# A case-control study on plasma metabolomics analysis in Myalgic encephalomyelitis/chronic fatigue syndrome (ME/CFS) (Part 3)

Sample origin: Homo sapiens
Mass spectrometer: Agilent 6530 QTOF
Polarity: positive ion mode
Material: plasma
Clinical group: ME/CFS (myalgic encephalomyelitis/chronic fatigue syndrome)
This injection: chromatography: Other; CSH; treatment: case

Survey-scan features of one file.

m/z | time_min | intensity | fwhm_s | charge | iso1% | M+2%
731.605 | 5.44 | 3.3e5 | 6 | 1 | 49 | 13
810.599 | 5.44 | 1.2e5 | 7 | 1 | 52 | 18
1194.814 | 5.45 | 5.5e4 | 4 | 1 | 82 | 39
478.388 | 5.45 | 3.8e4 | 26 | - | - | -
540.534 | 5.45 | 3.3e4 | 8 | 1 | 42 | -
1264.892 | 5.45 | 3.0e4 | 4 | 1 | 83 | 41
820.621 | 5.45 | 2.8e4 | 8 | - | - | -
856.581 | 5.45 | 2.5e4 | 5 | 1 | 58 | 20
798.598 | 5.45 | 2.1e4 | 12 | 1 | 52 | 20
753.583 | 5.45 | 1.7e4 | 7 | - | - | -
754.602 | 5.45 | 1.3e4 | 6 | 1 | 35 | -
1221.826 | 5.45 | 1.2e4 | 3 | 1 | 86 | 42
744.589 | 5.45 | 1.2e5 | 6 | 1 | 48 | 14
1585.135 | 5.45 | 1.4e4 | 4 | 1 | 97 | 53
750.545 | 5.46 | 2.6e4 | 6 | - | - | -
492.413 | 5.46 | 1.3e4 | 3 | - | - | -
1568.152 | 5.46 | 1.3e4 | 5 | 1 | 97 | -
751.548 | 5.47 | 3.2e4 | 5 | 1 | 38 | -
1502.092 | 5.47 | 2.1e4 | 4 | 1 | 88 | -
774.546 | 5.47 | 1.9e4 | 4 | 1 | 28 | 18
821.624 | 5.47 | 1.5e4 | 8 | - | - | -
852.668 | 5.47 | 1.3e4 | 4 | 1 | 42 | -
1524.079 | 5.47 | 1.1e4 | 3 | 1 | 82 | 48
780.618 | 5.48 | 4.1e4 | 7 | 1 | 49 | -
838.648 | 5.48 | 3.3e4 | 5 | 1 | 50 | -
579.534 | 5.49 | 4.0e5 | 5 | 1 | 43 | 11
734.569 | 5.49 | 3.1e5 | 5 | 1 | 45 | 13
770.603 | 5.50 | 7.4e4 | 6 | 1 | 46 | -
758.612 | 5.50 | 5.5e4 | 6 | 1 | 38 | -
1594.171 | 5.50 | 1.4e4 | 9 | 1 | 102 | -
1494.144 | 5.51 | 3.3e4 | 3 | 1 | 98 | 45
1511.123 | 5.51 | 2.7e4 | 4 | 1 | 101 | 52
1533.120 | 5.51 | 1.7e4 | 4 | 1 | 77 | 41
757.620 | 5.52 | 9.9e4 | 6 | - | - | -
1530.173 | 5.52 | 1.5e4 | 4 | 1 | 85 | 65
818.632 | 5.52 | 1.2e4 | 8 | 1 | 82 | -
1520.159 | 5.54 | 4.0e5 | 4 | 1 | 95 | 49
840.525 | 5.54 | 1.7e4 | 7 | 1 | 53 | 47
1542.143 | 5.56 | 2.7e4 | 5 | 1 | 97 | 63
1584.132 | 5.56 | 2.4e4 | 5 | 1 | 91 | 46
785.600 | 5.56 | 1.0e4 | 6 | - | - | -
760.583 | 5.57 | 4.1e6 | 6 | 1 | 51 | 15
782.568 | 5.57 | 1.5e5 | 6 | - | - | -
783.582 | 5.57 | 7.5e4 | 5 | - | - | -
523.881 | 5.57 | 1.1e4 | 22 | 1 | 43 | -
1570.175 | 5.58 | 2.1e5 | 4 | 1 | 101 | -
792.559 | 5.58 | 1.7e4 | 5 | - | - | -
1592.157 | 5.58 | 1.5e4 | 4 | 1 | 102 | -
1634.146 | 5.60 | 1.4e4 | 4 | 1 | 95 | 58
810.599 | 5.60 | 1.9e6 | 5 | 1 | 53 | 15
832.582 | 5.60 | 7.2e4 | 5 | 1 | 48 | -
1620.190 | 5.61 | 9.1e4 | 4 | 1 | 101 | 60
1646.200 | 5.62 | 2.0e4 | 4 | 1 | 102 | 56
552.432 | 5.62 | 1.2e4 | 4 | 1 | 49 | -
890.540 | 5.62 | 1.1e4 | 4 | 1 | 56 | 57
836.615 | 5.63 | 2.0e5 | 6 | 1 | 56 | 17
1596.189 | 5.66 | 9.1e4 | 7 | 1 | 99 | 54
1546.174 | 5.66 | 4.8e4 | 9 | 1 | 84 | 46
610.183 | 5.66 | 4.1e4 | 4 | 1 | 55 | 42
733.619 | 5.66 | 1.7e4 | 6 | - | - | -
1624.206 | 5.66 | 1.4e4 | 6 | 1 | 40 | 13
818.607 | 5.68 | 1.9e4 | 6 | 1 | 59 | -
522.596 | 5.68 | 1.6e4 | 6 | 1 | 55 | -
758.580 | 5.69 | 1.4e4 | 9 | - | - | -
748.585 | 5.69 | 1.2e4 | 6 | 1 | 47 | -
867.544 | 5.70 | 1.2e4 | 8 | 1 | 85 | 38
1594.172 | 5.71 | 4.0e4 | 4 | 1 | 107 | -
809.083 | 5.71 | 1.4e4 | 5 | 1 | 24 | -
786.599 | 5.72 | 5.0e6 | 6 | 1 | 54 | 16
1572.191 | 5.72 | 5.4e5 | 5 | 1 | 102 | 55
808.582 | 5.72 | 1.9e5 | 6 | 1 | 52 | -
1636.160 | 5.72 | 3.7e4 | 5 | 1 | 105 | 55
1201.373 | 5.72 | 1.3e4 | 4 | 2 | 129 | -
866.541 | 5.73 | 2.1e4 | 8 | - | - | -
1697.059 | 5.73 | 1.2e4 | 7 | 1 | 99 | -
768.555 | 5.75 | 4.3e4 | 5 | 1 | 49 | -
746.622 | 5.76 | 1.0e4 | 5 | 1 | 34 | -
718.573 | 5.77 | 3.1e4 | 6 | 1 | 54 | -
844.651 | 5.77 | 1.9e4 | 9 | 1 | 60 | 33
820.620 | 5.79 | 2.2e4 | 8 | 1 | 55 | -
532.438 | 5.83 | 2.7e4 | 4 | 1 | 38 | 13
602.517 | 5.83 | 2.7e4 | 4 | 1 | 46 | 20
515.412 | 5.83 | 1.1e4 | 4 | 1 | 32 | -
616.532 | 5.84 | 1.2e4 | 5 | 1 | 47 | 21
797.633 | 5.84 | 1.4e4 | 10 | 1 | 49 | -
744.584 | 5.85 | 6.0e4 | 6 | 1 | 48 | -
836.615 | 5.85 | 3.6e4 | 6 | 1 | 55 | 23
624.638 | 5.85 | 1.6e4 | 5 | 1 | 47 | 17
812.615 | 5.88 | 3.4e5 | 6 | 1 | 52 | 19
774.599 | 5.88 | 5.0e4 | 7 | 1 | 53 | -
794.603 | 5.88 | 4.4e4 | 6 | 1 | 52 | -
720.590 | 5.88 | 3.0e4 | 5 | 1 | 51 | -
776.573 | 5.88 | 1.8e4 | 5 | - | - | -
834.598 | 5.88 | 1.1e4 | 7 | 1 | 65 | -
634.540 | 5.91 | 1.5e4 | 6 | 1 | 51 | 15
722.524 | 5.92 | 2.6e4 | 4 | 1 | 53 | 17
668.617 | 5.92 | 2.1e4 | 6 | 1 | 57 | 13
750.557 | 5.93 | 1.3e6 | 5 | 1 | 54 | 14
764.574 | 5.93 | 5.8e5 | 5 | 1 | 53 | 15
663.453 | 5.93 | 4.2e5 | 5 | 1 | 50 | 12
707.490 | 5.93 | 7.9e4 | 6 | 1 | 63 | 16
778.588 | 5.93 | 7.3e4 | 5 | 1 | 52 | 26
736.542 | 5.93 | 5.0e4 | 5 | - | - | -
746.604 | 5.93 | 4.2e4 | 8 | - | - | -
680.479 | 5.93 | 3.5e4 | 5 | - | - | -
685.435 | 5.93 | 1.5e4 | 5 | 1 | 63 | 17
1342.922 | 5.94 | 4.1e4 | 4 | 1 | 92 | 48
1325.898 | 5.94 | 1.3e4 | 4 | 1 | 94 | 44
737.546 | 5.95 | 2.9e4 | 5 | - | - | -
681.483 | 5.95 | 1.8e4 | 5 | 1 | 27 | -
848.505 | 5.95 | 1.1e4 | 5 | 1 | 51 | -
747.608 | 5.96 | 2.1e4 | 8 | 1 | 31 | -
1214.975 | 5.96 | 1.3e4 | 3 | 1 | 78 | 45
552.534 | 5.99 | 2.0e5 | 5 | 1 | 40 | 10
534.523 | 5.99 | 7.9e4 | 5 | 1 | 39 | -
639.638 | 5.99 | 5.0e4 | 5 | 1 | 48 | 13
596.571 | 5.99 | 4.2e4 | 5 | 1 | 46 | 12
653.654 | 5.99 | 3.0e4 | 5 | 1 | 51 | -
574.516 | 5.99 | 1.8e4 | 5 | - | - | -
796.619 | 6.00 | 4.6e4 | 8 | 1 | 54 | 19
770.605 | 6.00 | 2.4e4 | 8 | 1 | 61 | -
822.635 | 6.00 | 1.4e4 | 8 | - | - | -
800.616 | 6.04 | 1.2e4 | 7 | 1 | 52 | 19
839.632 | 6.06 | 1.8e4 | 6 | - | - | -
838.631 | 6.09 | 3.2e4 | 6 | - | - | -
759.636 | 6.10 | 1.8e5 | 6 | - | - | -
122.058 | 6.11 | 1.3e4 | 6 | - | - | -
760.639 | 6.13 | 9.3e4 | 6 | 1 | 28 | -
772.620 | 6.13 | 2.9e4 | 8 | 1 | 46 | -
762.602 | 6.16 | 5.4e4 | 7 | 1 | 44 | -
833.650 | 6.18 | 1.4e4 | 6 | 1 | 67 | 25
811.668 | 6.19 | 3.2e5 | 6 | 1 | 53 | 18
568.566 | 6.19 | 2.3e4 | 6 | 1 | 41 | -
810.599 | 6.19 | 2.0e4 | 6 | - | - | -
788.617 | 6.20 | 5.4e5 | 6 | 1 | 52 | 16
785.652 | 6.20 | 2.0e5 | 7 | 1 | 54 | 18
846.668 | 6.20 | 1.8e4 | 5 | 1 | 57 | -
1576.221 | 6.20 | 1.4e4 | 3 | 1 | 91 | 58
728.558 | 6.20 | 1.2e4 | 6 | 1 | 47 | -
684.203 | 6.23 | 3.9e4 | 5 | - | - | -
685.203 | 6.23 | 2.8e4 | 5 | - | - | -
686.202 | 6.23 | 2.3e4 | 5 | 1 | 41 | 23
122.055 | 6.25 | 1.3e4 | 7 | - | - | -
814.633 | 6.29 | 3.0e4 | 8 | 1 | 52 | 18
720.552 | 6.32 | 5.7e4 | 6 | 1 | 43 | 13
550.627 | 6.34 | 1.0e5 | 6 | 1 | 43 | 10
610.540 | 6.38 | 2.5e4 | 6 | 1 | 55 | -
694.633 | 6.38 | 1.4e4 | 8 | 1 | 50 | -
122.059 | 6.42 | 1.3e4 | 13 | - | - | -
720.648 | 6.45 | 2.5e4 | 6 | 1 | 65 | 17
641.511 | 6.45 | 1.3e4 | 5 | - | - | -
636.555 | 6.46 | 6.4e4 | 6 | 1 | 46 | 14
773.651 | 6.46 | 3.9e4 | 7 | 1 | 48 | -
706.634 | 6.46 | 1.9e4 | 5 | 1 | 60 | -
663.565 | 6.47 | 1.5e4 | 6 | 1 | 58 | -
799.668 | 6.55 | 4.8e4 | 8 | 1 | 52 | 21
652.670 | 6.57 | 1.8e4 | 6 | 1 | 52 | 15
122.060 | 6.58 | 1.2e4 | 12 | - | - | -
439.212 | 6.65 | 2.6e4 | 29 | 1 | 19 | -
425.196 | 6.66 | 3.1e4 | 30 | 1 | 17 | -
813.683 | 6.74 | 3.9e5 | 7 | 1 | 54 | 16
876.683 | 6.74 | 1.5e4 | 6 | 1 | 82 | -
835.664 | 6.77 | 2.0e4 | 7 | 1 | 57 | -
604.565 | 6.78 | 1.1e4 | 6 | 1 | 49 | -
787.668 | 6.79 | 2.9e5 | 7 | 1 | 51 | 15
548.502 | 6.79 | 1.0e5 | 5 | 1 | 40 | 10
618.580 | 6.79 | 2.7e4 | 6 | 1 | 49 | 12
575.513 | 6.79 | 2.6e4 | 6 | 1 | 48 | 13
816.689 | 6.79 | 1.5e4 | 6 | - | - | -
809.650 | 6.79 | 1.4e4 | 7 | - | - | -
590.548 | 6.79 | 1.1e4 | 6 | 1 | 57 | -
632.596 | 6.80 | 3.7e4 | 6 | 1 | 49 | 11
759.222 | 6.86 | 2.5e4 | 5 | - | - | -
760.220 | 6.86 | 2.0e4 | 5 | 1 | 49 | 25
758.221 | 6.87 | 2.9e4 | 5 | - | - | -
696.649 | 6.92 | 2.0e4 | 6 | 1 | 47 | 15
682.633 | 6.92 | 1.3e4 | 5 | 1 | 48 | 18
612.556 | 6.94 | 2.7e4 | 5 | 1 | 42 | -
827.701 | 6.96 | 1.1e4 | 8 | 1 | 60 | -
723.668 | 6.97 | 1.2e4 | 6 | - | - | -
827.696 | 6.98 | 1.1e4 | 6 | - | - | -
722.664 | 6.99 | 2.3e4 | 6 | - | - | -
708.649 | 6.99 | 1.6e4 | 5 | 1 | 53 | 18
665.582 | 6.99 | 1.1e4 | 7 | 1 | 61 | -
638.572 | 7.00 | 4.9e4 | 6 | 1 | 46 | -
784.665 | 7.02 | 1.2e4 | 6 | 1 | 51 | -
803.689 | 7.11 | 1.4e4 | 7 | 1 | 30 | -
122.060 | 7.11 | 1.3e4 | 45 | - | - | -
801.684 | 7.13 | 9.0e4 | 7 | 1 | 53 | -
228.208 | 7.16 | 1.1e4 | 70 | - | - | -
878.698 | 7.29 | 1.4e4 | 7 | 1 | 56 | -
832.240 | 7.45 | 1.8e4 | 5 | 1 | 84 | 76
815.698 | 7.46 | 1.6e5 | 7 | 1 | 54 | 15
536.436 | 7.50 | 4.0e4 | 7 | 1 | 46 | 14
647.458 | 7.59 | 2.8e4 | 5 | 1 | 51 | 13
812.696 | 7.67 | 1.3e4 | 6 | 1 | 56 | 22
648.627 | 7.68 | 1.9e4 | 6 | 1 | 51 | -
622.611 | 7.70 | 1.8e4 | 6 | 1 | 49 | -
122.059 | 7.90 | 1.2e4 | 7 | - | - | -
906.259 | 7.95 | 1.4e4 | 6 | 1 | 84 | 77
636.628 | 8.02 | 1.6e4 | 6 | 1 | 49 | -
540.468 | 8.15 | 1.9e4 | 6 | 1 | 47 | 13
632.633 | 8.33 | 1.7e4 | 6 | 1 | 51 | 15
650.643 | 8.34 | 5.1e4 | 6 | 1 | 49 | 14
536.436 | 8.39 | 1.8e5 | 7 | 1 | 43 | 10
981.278 | 8.43 | 1.0e4 | 5 | 1 | 96 | -
425.196 | 8.58 | 3.7e4 | 171 | - | - | -
453.228 | 8.63 | 1.2e4 | 165 | 1 | 17 | -
240.227 | 8.79 | 1.5e4 | 191 | - | - | -
241.221 | 8.80 | 3.0e4 | 200 | - | - | -
228.208 | 8.90 | 1.4e4 | 163 | 1 | 14 | -
213.190 | 8.97 | 8.0e4 | 251 | - | - | -
239.224 | 9.05 | 8.4e4 | 248 | - | - | -
439.212 | 9.06 | 3.2e4 | 169 | - | - | -
211.193 | 9.07 | 2.3e5 | 251 | - | - | -
225.208 | 9.07 | 2.3e5 | 249 | - | - | -
227.205 | 9.13 | 8.4e4 | 248 | - | - | -
816.706 | 9.18 | 2.8e4 | 7 | 1 | 69 | 21
842.722 | 9.28 | 2.3e4 | 8 | 1 | 60 | 25
868.738 | 9.33 | 4.2e4 | 13 | 1 | 56 | 24
894.753 | 9.39 | 7.1e4 | 6 | 1 | 63 | 25
950.797 | 9.39 | 1.3e4 | 5 | 1 | 62 | -
214.193 | 9.39 | 1.2e4 | 184 | - | - | -
964.826 | 9.40 | 1.8e4 | 7 | 1 | 70 | 43
880.718 | 9.41 | 1.9e4 | 6 | 1 | 62 | 24
122.060 | 9.43 | 1.2e4 | 30 | - | - | -
212.196 | 9.45 | 3.3e4 | 250 | - | - | -
766.690 | 9.50 | 1.2e4 | 6 | 1 | 63 | 24
793.710 | 9.54 | 2.1e4 | 7 | - | - | -
226.211 | 9.56 | 3.5e4 | 200 | - | - | -
792.706 | 9.57 | 3.7e4 | 6 | - | - | -
862.782 | 9.57 | 1.7e4 | 6 | 1 | 53 | 19
876.798 | 9.57 | 1.2e4 | 7 | - | - | -
818.722 | 9.58 | 9.4e4 | 6 | - | - | -
820.727 | 9.58 | 1.9e4 | 6 | - | - | -
888.800 | 9.59 | 3.9e4 | 6 | 1 | 60 | 24
902.815 | 9.59 | 2.6e4 | 6 | 1 | 64 | 23
819.726 | 9.61 | 5.7e4 | 6 | - | - | -
844.738 | 9.67 | 1.6e5 | 8 | 1 | 61 | 20
914.815 | 9.67 | 6.5e4 | 8 | 1 | 65 | 22
928.831 | 9.67 | 3.9e4 | 7 | 1 | 59 | 22
849.695 | 9.67 | 1.8e4 | 7 | - | - | -
772.696 | 9.71 | 2.7e4 | 7 | 1 | 59 | 20
689.606 | 9.72 | 4.8e4 | 6 | 1 | 26 | 6
873.762 | 9.72 | 1.4e4 | 9 | - | - | -
759.682 | 9.72 | 1.4e4 | 7 | 1 | 34 | 10
954.847 | 9.74 | 4.6e4 | 10 | 1 | 69 | 25
926.810 | 9.74 | 1.3e4 | 10 | 1 | 78 | -
870.754 | 9.75 | 2.3e5 | 9 | 1 | 61 | 22
940.831 | 9.75 | 9.9e4 | 9 | 1 | 68 | 24
688.602 | 9.75 | 8.7e4 | 6 | - | - | -
875.711 | 9.75 | 2.5e4 | 9 | 1 | 60 | -
369.351 | 9.75 | 3.3e4 | 7 | 1 | 37 | -
758.680 | 9.75 | 2.0e4 | 7 | - | - | -
693.558 | 9.75 | 1.4e4 | 7 | 1 | 52 | 19
912.797 | 9.75 | 1.0e4 | 10 | 1 | 66 | -
966.847 | 9.76 | 7.8e4 | 6 | 1 | 69 | 27
899.776 | 9.76 | 1.7e4 | 8 | 1 | 34 | -
896.769 | 9.77 | 2.0e5 | 7 | 1 | 72 | 27
901.728 | 9.77 | 2.1e4 | 7 | - | - | -
980.862 | 9.78 | 3.6e4 | 7 | 1 | 68 | 28
902.743 | 9.79 | 1.3e4 | 4 | - | - | -
952.829 | 9.79 | 1.1e4 | 9 | 1 | 63 | -
920.769 | 9.80 | 6.3e4 | 6 | 1 | 67 | -
990.846 | 9.80 | 1.8e4 | 6 | 1 | 70 | -
1004.862 | 9.82 | 1.1e4 | 6 | 1 | 63 | -
946.785 | 9.83 | 2.5e4 | 7 | 1 | 82 | 39
253.239 | 9.83 | 1.8e4 | 277 | - | - | -
832.738 | 9.85 | 1.1e4 | 7 | 1 | 57 | 17
756.664 | 9.90 | 1.1e4 | 6 | - | - | -
784.696 | 9.90 | 3.1e4 | 6 | 1 | 57 | 21
799.714 | 9.90 | 2.8e4 | 6 | 1 | 29 | 6
741.629 | 9.90 | 1.5e4 | 6 | 1 | 71 | 23
929.833 | 9.90 | 1.2e4 | 8 | - | - | -
858.753 | 9.91 | 2.8e4 | 7 | 1 | 61 | 21
714.618 | 9.92 | 1.5e5 | 6 | 1 | 59 | 16
770.681 | 9.92 | 1.1e4 | 6 | 1 | 64 | 28
798.712 | 9.93 | 3.9e4 | 6 | - | - | -
719.574 | 9.93 | 2.0e4 | 6 | 1 | 53 | -
884.769 | 9.95 | 1.6e4 | 7 | 1 | 71 | 36
992.862 | 9.97 | 4.0e4 | 7 | - | - | -
1006.878 | 9.98 | 2.1e4 | 5 | 1 | 62 | -
864.800 | 9.99 | 3.1e4 | 6 | 1 | 54 | 21
748.696 | 9.99 | 1.9e4 | 6 | - | - | -
794.723 | 10.00 | 4.9e4 | 6 | 1 | 55 | 18
993.866 | 10.00 | 3.0e4 | 6 | 1 | 41 | 12
878.814 | 10.00 | 1.6e4 | 5 | - | - | -
734.680 | 10.00 | 1.5e4 | 5 | 1 | 67 | 20
922.785 | 10.00 | 1.2e5 | 7 | 1 | 72 | 29
664.602 | 10.00 | 6.9e4 | 6 | 1 | 53 | 14
927.745 | 10.00 | 1.5e4 | 6 | - | - | -
370.354 | 10.00 | 1.3e4 | 12 | - | - | -
890.815 | 10.01 | 7.9e4 | 7 | 1 | 61 | 21
904.830 | 10.01 | 3.6e4 | 8 | 1 | 63 | 24
669.557 | 10.01 | 1.2e4 | 6 | - | - | -
820.738 | 10.02 | 1.7e5 | 7 | 1 | 62 | 20
825.693 | 10.03 | 1.9e4 | 6 | 1 | 60 | 21
930.846 | 10.05 | 8.1e4 | 6 | 1 | 67 | 25
851.709 | 10.05 | 5.8e4 | 6 | 1 | 61 | -
888.797 | 10.05 | 1.7e4 | 6 | 1 | 68 | -
916.831 | 10.07 | 2.0e5 | 6 | 1 | 65 | 23
846.754 | 10.08 | 6.3e5 | 7 | 1 | 59 | 21
902.807 | 10.08 | 2.5e4 | 10 | - | - | -
958.869 | 10.10 | 3.5e4 | 7 | - | - | -
849.763 | 10.10 | 3.0e4 | 7 | - | - | -
914.812 | 10.10 | 2.9e4 | 7 | - | - | -
929.834 | 10.10 | 2.6e4 | 7 | - | - | -
893.702 | 10.10 | 1.1e4 | 7 | - | - | -
872.768 | 10.14 | 2.3e6 | 6 | 1 | 64 | 21
942.847 | 10.14 | 4.4e5 | 6 | 1 | 70 | 25
877.725 | 10.14 | 1.8e5 | 6 | 1 | 62 | 22
956.862 | 10.14 | 1.3e5 | 7 | 1 | 72 | -
928.828 | 10.14 | 3.6e4 | 7 | - | - | -
915.815 | 10.14 | 1.9e4 | 7 | - | - | -
971.872 | 10.14 | 1.2e4 | 7 | - | - | -
984.884 | 10.14 | 1.2e4 | 10 | - | - | -
900.790 | 10.15 | 2.3e5 | 7 | 1 | 28 | -
903.743 | 10.15 | 6.5e4 | 7 | - | - | -
954.844 | 10.15 | 1.5e4 | 9 | 1 | 73 | -
910.783 | 10.15 | 1.0e4 | 7 | - | - | -
898.784 | 10.17 | 9.1e5 | 6 | 1 | 68 | -
968.862 | 10.17 | 1.6e5 | 8 | 1 | 69 | 27
923.787 | 10.17 | 8.9e4 | 6 | - | - | -
982.878 | 10.17 | 4.9e4 | 9 | 1 | 66 | -
904.748 | 10.17 | 4.4e4 | 5 | 1 | 36 | -
369.351 | 10.18 | 3.1e5 | 6 | 1 | 32 | 5
673.591 | 10.18 | 1.6e4 | 6 | 1 | 64 | 20
690.618 | 10.19 | 4.4e5 | 6 | 1 | 56 | 16
922.784 | 10.20 | 1.3e5 | 6 | - | - | -
695.573 | 10.20 | 7.2e4 | 6 | 1 | 45 | 14
717.630 | 10.20 | 1.7e4 | 7 | 1 | 54 | 23
940.827 | 10.20 | 1.1e4 | 9 | - | - | -
949.802 | 10.20 | 2.4e4 | 8 | - | - | -
492.404 | 10.20 | 2.1e4 | 93 | 1 | 38 | 10
716.633 | 10.20 | 1.1e4 | 5 | - | - | -
948.800 | 10.21 | 2.4e4 | 7 | - | - | -
774.711 | 10.22 | 2.8e4 | 5 | 1 | 61 | 22
992.863 | 10.22 | 2.6e4 | 5 | 1 | 65 | -
834.754 | 10.23 | 3.2e4 | 8 | 1 | 62 | 20
760.696 | 10.23 | 2.4e4 | 5 | 1 | 57 | 18
1006.879 | 10.23 | 1.1e4 | 6 | 1 | 78 | 67
732.664 | 10.23 | 1.0e4 | 5 | 1 | 51 | 19
439.212 | 10.27 | 1.9e4 | 8 | 1 | 20 | -
122.056 | 10.27 | 1.3e4 | 50 | - | - | -
860.769 | 10.28 | 8.4e4 | 7 | 1 | 67 | 24
931.850 | 10.28 | 2.7e4 | 7 | - | - | -
214.193 | 10.28 | 1.0e4 | 10 | - | - | -
122.059 | 10.29 | 1.1e4 | 4 | - | - | -
930.845 | 10.30 | 4.5e4 | 6 | - | - | -
724.695 | 10.33 | 1.2e4 | 3 | 1 | 57 | -
886.784 | 10.34 | 5.7e4 | 8 | 1 | 70 | 27
710.679 | 10.34 | 1.2e4 | 3 | 1 | 57 | -
994.877 | 10.34 | 6.6e4 | 6 | 1 | 63 | 26
640.602 | 10.34 | 4.1e4 | 4 | 1 | 53 | 17
1008.893 | 10.34 | 2.7e4 | 5 | 1 | 64 | 26
903.743 | 10.34 | 1.5e4 | 5 | - | - | -
1268.123 | 10.34 | 1.3e4 | 3 | 1 | 94 | 35
951.816 | 10.36 | 3.0e4 | 7 | 1 | 48 | -
929.758 | 10.36 | 2.8e4 | 5 | - | - | -
1294.137 | 10.37 | 1.1e4 | 3 | 1 | 102 | 60
924.800 | 10.38 | 2.4e5 | 6 | 1 | 68 | 25
898.784 | 10.38 | 1.3e5 | 6 | 1 | 69 | -
750.710 | 10.39 | 3.1e4 | 7 | 1 | 56 | 19
736.695 | 10.39 | 3.1e4 | 7 | 1 | 56 | 22
950.815 | 10.39 | 2.8e4 | 7 | - | - | -
708.664 | 10.39 | 1.4e4 | 6 | 1 | 62 | -
694.635 | 10.39 | 2.4e4 | 7 | 1 | 30 | -
722.679 | 10.39 | 1.5e4 | 7 | 1 | 58 | -
149.023 | 10.41 | 6.0e4 | 8 | - | - | -
687.547 | 10.41 | 1.2e4 | 6 | - | - | -
666.616 | 10.42 | 3.7e6 | 6 | 1 | 54 | 14
369.350 | 10.42 | 1.9e6 | 6 | 1 | 32 | 5
671.573 | 10.42 | 3.4e5 | 6 | 1 | 53 | 14
279.158 | 10.42 | 1.8e5 | 8 | 1 | 18 | 3
391.283 | 10.42 | 1.4e5 | 8 | 1 | 27 | 5
1320.154 | 10.42 | 1.0e5 | 6 | 1 | 99 | 49
205.085 | 10.42 | 7.1e4 | 9 | 1 | 17 | -
892.831 | 10.42 | 6.7e4 | 6 | 1 | 63 | 20
649.591 | 10.42 | 3.6e4 | 6 | 1 | 54 | -
796.737 | 10.42 | 2.5e4 | 6 | 1 | 60 | -
827.709 | 10.42 | 2.0e4 | 5 | 1 | 61 | 21
729.531 | 10.42 | 2.0e4 | 6 | - | - | -
670.625 | 10.43 | 1.2e4 | 6 | - | - | -
822.754 | 10.44 | 2.9e5 | 6 | 1 | 60 | 19
1017.934 | 10.44 | 6.7e4 | 6 | 1 | 76 | 33
906.844 | 10.44 | 1.8e4 | 4 | 1 | 54 | 23
693.631 | 10.45 | 4.4e4 | 8 | - | - | -
853.725 | 10.46 | 7.8e4 | 7 | 1 | 61 | 22
825.763 | 10.46 | 1.3e4 | 6 | - | - | -
889.798 | 10.46 | 1.1e4 | 6 | - | - | -
848.769 | 10.47 | 1.5e6 | 6 | 1 | 61 | 20
890.810 | 10.47 | 1.6e4 | 6 | 1 | 52 | -
918.847 | 10.48 | 2.6e5 | 7 | 1 | 64 | 21
932.861 | 10.48 | 6.1e4 | 9 | 1 | 63 | 26
692.633 | 10.48 | 4.2e4 | 6 | - | - | -
904.822 | 10.48 | 3.3e4 | 9 | - | - | -
915.812 | 10.48 | 2.4e4 | 6 | - | - | -
938.703 | 10.48 | 1.1e4 | 7 | - | - | -
878.799 | 10.49 | 4.3e4 | 6 | - | - | -
874.784 | 10.52 | 4.6e6 | 6 | 1 | 66 | 23
